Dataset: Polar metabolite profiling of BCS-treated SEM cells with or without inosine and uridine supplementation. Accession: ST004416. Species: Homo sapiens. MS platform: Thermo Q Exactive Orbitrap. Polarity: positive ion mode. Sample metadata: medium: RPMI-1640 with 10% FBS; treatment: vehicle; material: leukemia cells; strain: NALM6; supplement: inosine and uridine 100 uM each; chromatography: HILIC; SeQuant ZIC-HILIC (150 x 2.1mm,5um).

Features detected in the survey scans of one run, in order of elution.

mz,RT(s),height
101.023,390,2.3e5
784.583,390,2.0e5
515.120,390,2.0e5
263.186,390,2.0e5
498.167,390,1.6e5
325.124,390,1.4e5
120.081,390,1.4e5
138.091,390,1.3e5
162.040,391,7.3e5
323.108,391,5.4e5
240.050,391,2.1e5
759.570,391,1.8e5
116.077,391,1.8e5
339.139,391,1.7e5
161.092,391,1.5e5
199.060,391,1.3e5
194.102,391,1.2e5
243.050,393,4.6e5
394.170,393,2.3e5
412.389,393,2.2e5
331.137,393,2.0e5
288.076,393,1.9e5
445.382,393,1.7e5
774.634,393,1.7e5
97.028,393,1.6e5
548.504,393,1.5e5
366.053,393,1.5e5
90.018,393,1.4e5
763.596,393,1.4e5
160.097,393,1.3e5
142.123,393,1.3e5
226.075,394,4.4e5
354.336,394,2.4e5
437.092,394,2.2e5
184.060,394,2.1e5
181.049,394,1.5e5
133.032,394,1.3e5
413.021,394,9.9e4
116.105,395,2.9e5
263.193,395,1.7e5
157.049,395,1.7e5
234.097,396,8.0e5
328.107,396,3.1e5
316.063,396,2.6e5
114.066,396,1.2e5
329.047,397,6.1e5
150.076,397,2.8e5
270.118,397,1.8e5
368.098,397,1.4e5
283.175,397,1.2e5
259.044,397,1.2e5
621.438,397,1.0e5
385.128,398,4.2e5
246.001,398,3.9e5
247.128,398,3.8e5
814.461,398,3.5e5
139.039,398,1.7e5
286.248,398,1.3e5
244.129,400,5.5e5
426.124,400,3.8e5
156.102,400,1.9e5
811.134,400,1.4e5
444.379,401,5.6e5
213.123,401,3.0e5
329.060,401,2.2e5
154.050,401,1.6e5
408.113,401,1.4e5
333.061,401,1.4e5
176.139,401,1.3e5
345.021,401,1.3e5
318.079,401,1.1e5
344.227,401,1.1e5
774.597,401,1.0e5
302.243,402,1.5e5
112.076,402,1.2e5
735.571,402,1.1e5
748.614,402,1.0e5
477.081,402,9.3e4
810.132,403,5.7e5
170.117,403,2.4e5
252.071,403,2.3e5
501.389,403,1.9e5
345.081,403,1.6e5
129.066,403,1.6e5
123.080,403,1.2e5
395.995,403,1.1e5
391.086,403,1.0e5
257.026,404,5.3e5
114.091,404,2.0e5
353.324,404,1.1e5
155.107,404,1.0e5
116.038,405,3.0e5
472.239,405,1.4e5
149.027,406,2.7e5
208.169,406,1.7e5
518.257,406,1.1e5
286.248,406,1.0e5
215.055,408,3.8e5
227.102,408,2.1e5
379.086,408,1.6e5
245.113,408,1.4e5
170.096,408,1.4e5
179.064,408,1.0e5
147.080,408,9.5e4
461.206,408,8.3e4
130.086,409,2.0e5
401.068,409,9.3e4
154.044,410,2.0e5
216.050,410,1.3e5
221.065,410,1.0e5
359.253,411,1.7e5
506.257,411,1.6e5
136.039,411,9.7e4
307.113,412,1.7e5
336.325,413,3.4e5
365.107,413,2.0e5
830.456,413,1.0e5
167.045,415,4.8e5
155.045,415,3.3e5
89.034,415,2.6e5
362.120,415,2.0e5
212.059,415,1.2e5
251.076,415,1.2e5
158.081,415,1.1e5
366.115,416,6.6e5
666.131,416,6.0e5
173.021,416,4.1e5
98.984,416,2.9e5
116.037,416,2.7e5
172.133,416,2.5e5
329.004,416,2.4e5
366.139,416,2.3e5
482.404,416,2.2e5
393.102,416,1.5e5
344.994,416,1.4e5
428.384,416,1.4e5
100.076,416,1.2e5
844.433,416,1.2e5
186.124,416,1.2e5
267.083,416,1.1e5
245.194,417,1.9e5
285.013,417,1.8e5
276.071,418,8.7e5
248.076,418,4.8e5
311.108,418,2.9e5
217.070,418,2.5e5
245.076,418,1.9e5
183.029,418,1.5e5
361.207,418,1.3e5
276.090,418,1.3e5
438.100,419,7.8e5
746.604,419,4.4e5
137.034,419,3.3e5
322.008,419,2.1e5
187.071,419,1.9e5
386.129,419,1.8e5
173.044,419,1.8e5
71.939,419,1.6e5
195.061,419,1.5e5
104.034,419,1.3e5
410.129,419,1.2e5
83.085,419,1.1e5
236.076,420,9.6e5
305.001,420,5.3e5
192.043,420,4.5e5
322.105,420,3.0e5
192.121,420,2.4e5
116.104,420,2.2e5
300.994,420,2.1e5
253.111,420,2.1e5
191.980,420,2.1e5
408.113,420,1.7e5
330.047,420,1.6e5
772.618,420,1.6e5
207.061,420,1.6e5
387.089,420,1.6e5
168.077,420,1.4e5
160.097,420,1.3e5
155.034,420,1.2e5
233.076,422,6.8e5
275.073,422,5.2e5
196.073,422,5.0e5
762.591,422,4.1e5
303.049,422,4.1e5
472.110,422,3.5e5
284.097,422,2.7e5
264.107,422,2.5e5
718.573,422,2.4e5
164.143,422,2.1e5
264.088,422,2.0e5
160.060,422,1.9e5
744.588,422,1.9e5
259.092,422,1.9e5
196.060,422,1.9e5
283.078,422,1.8e5
297.097,422,1.7e5
498.109,422,1.6e5
152.057,422,1.5e5
814.628,422,1.4e5
370.134,422,1.3e5
84.509,422,1.1e5
210.061,423,7.9e5
278.086,423,7.6e5
249.060,423,7.3e5
204.087,423,6.4e5
231.050,423,5.9e5
298.093,423,5.5e5
326.088,423,5.4e5
171.040,423,4.5e5
331.044,423,4.4e5
296.097,423,3.6e5
703.573,423,3.3e5
399.087,423,2.6e5
191.105,423,2.5e5
500.105,423,2.4e5
136.022,423,2.3e5
368.118,423,2.3e5
201.039,423,2.2e5
330.102,423,2.0e5
325.092,423,1.9e5
246.060,423,1.8e5
440.103,423,1.7e5
188.055,423,1.6e5
332.097,423,1.5e5
400.125,423,1.5e5
240.050,423,1.3e5
95.060,423,1.1e5
277.074,423,1.0e5
236.150,424,5.0e5
282.118,424,4.0e5
271.042,424,4.0e5
190.071,424,3.8e5
188.092,424,2.2e5
398.128,424,2.0e5
813.682,424,1.8e5
720.588,424,1.6e5
336.073,424,1.5e5
143.045,424,1.4e5
242.065,424,1.3e5
136.039,424,1.2e5
362.107,424,1.2e5
317.047,424,1.2e5
298.112,424,1.0e5
164.055,425,5.8e5
454.119,425,5.4e5
138.076,425,4.7e5
235.092,425,3.9e5
150.058,425,3.7e5
118.050,425,1.6e5
213.039,425,1.6e5
133.032,425,1.5e5
158.045,425,1.2e5
191.066,426,6.9e5
180.087,426,3.8e5
175.043,426,2.7e5
193.047,426,1.9e5
126.055,426,1.7e5
149.060,426,1.5e5
204.044,426,1.4e5
244.081,426,1.4e5
140.034,426,1.4e5
188.071,426,1.4e5
428.384,426,1.3e5
260.076,427,4.3e5
192.061,427,3.2e5
359.038,427,2.2e5
239.066,427,2.1e5
380.118,427,1.9e5
812.614,427,1.7e5
160.024,427,1.6e5
774.597,427,1.4e5
213.160,427,1.1e5
197.056,427,9.7e4
265.103,428,8.8e5
166.071,428,6.6e5
201.087,428,6.6e5
319.076,428,5.4e5
292.113,428,4.4e5
401.214,428,4.1e5
263.087,428,3.9e5
148.097,428,3.7e5
216.086,428,3.3e5
321.092,428,3.2e5
392.118,428,2.8e5
215.066,428,2.6e5
186.076,428,2.6e5
291.082,428,2.4e5
194.085,428,2.3e5
213.087,428,2.2e5
332.060,428,2.0e5
437.092,428,1.9e5
303.082,428,1.7e5
273.071,428,1.5e5
383.092,428,1.4e5
127.050,428,1.4e5
168.065,428,1.3e5
735.571,428,1.3e5
352.123,428,1.2e5
420.319,428,1.1e5
252.144,430,7.7e5
146.081,430,4.2e5
357.081,430,3.4e5
198.149,430,2.1e5
238.092,430,1.7e5
264.071,430,1.6e5
810.598,430,1.3e5
790.621,431,2.4e5
230.113,431,1.8e5
704.577,431,1.6e5
200.055,431,1.4e5
397.073,432,5.2e5
209.153,432,1.8e5
129.066,432,1.7e5
172.141,432,1.2e5
151.096,433,1.8e5
234.061,433,1.7e5
256.042,433,1.2e5
202.035,434,8.5e5
239.139,434,3.1e5
208.081,434,2.7e5
176.055,434,1.8e5
349.087,434,1.6e5
202.071,435,8.3e5
268.102,435,4.6e5
205.118,435,1.8e5
403.084,435,1.7e5
230.006,435,1.5e5
400.144,435,1.5e5
283.175,435,1.3e5
144.982,437,7.2e5
220.081,437,7.0e5
178.071,437,4.1e5
214.071,437,3.8e5
142.050,437,3.3e5
277.102,437,3.1e5
191.102,437,3.1e5
162.076,437,2.6e5
314.085,437,1.8e5
312.092,437,1.7e5
303.068,437,1.6e5
200.164,437,1.6e5
405.100,437,1.6e5
216.050,437,1.4e5
116.104,437,1.3e5
175.148,437,1.1e5
124.999,438,7.2e5
375.198,438,3.9e5
146.980,438,2.6e5
433.094,438,1.5e5
206.102,438,1.3e5
353.324,438,1.3e5
147.080,438,1.1e5
273.058,439,2.5e5
236.014,439,2.0e5
123.040,439,1.7e5
230.175,439,1.6e5
124.039,439,1.6e5
345.042,439,1.4e5
317.047,439,1.2e5
335.058,439,1.2e5
81.045,439,1.0e5
291.068,440,6.0e5
187.108,440,2.2e5
281.139,440,1.8e5
143.034,440,1.8e5
123.080,440,1.3e5
277.199,440,1.2e5
186.124,440,1.1e5
502.243,440,1.0e5
279.159,441,6.6e5
258.080,441,2.7e5
234.076,441,2.1e5
506.257,441,1.5e5
350.326,441,1.4e5
142.123,441,1.3e5
128.107,441,1.0e5
133.074,442,7.4e5
123.092,442,1.6e5
314.107,442,1.1e5
242.175,442,1.0e5
410.374,443,2.6e5
327.008,443,2.3e5
189.196,443,2.2e5
202.180,443,1.3e5
400.305,443,1.3e5
371.315,443,1.0e5
164.067,443,9.4e4
237.170,445,1.1e5
71.073,446,6.7e5
147.029,446,2.4e5
150.027,446,2.3e5
71.072,446,2.1e5
132.062,447,5.2e5
101.115,447,1.4e5
274.091,448,3.1e5
119.085,448,2.6e5
193.159,448,2.4e5
290.134,449,5.2e5
676.062,449,4.4e5
477.081,449,2.2e5
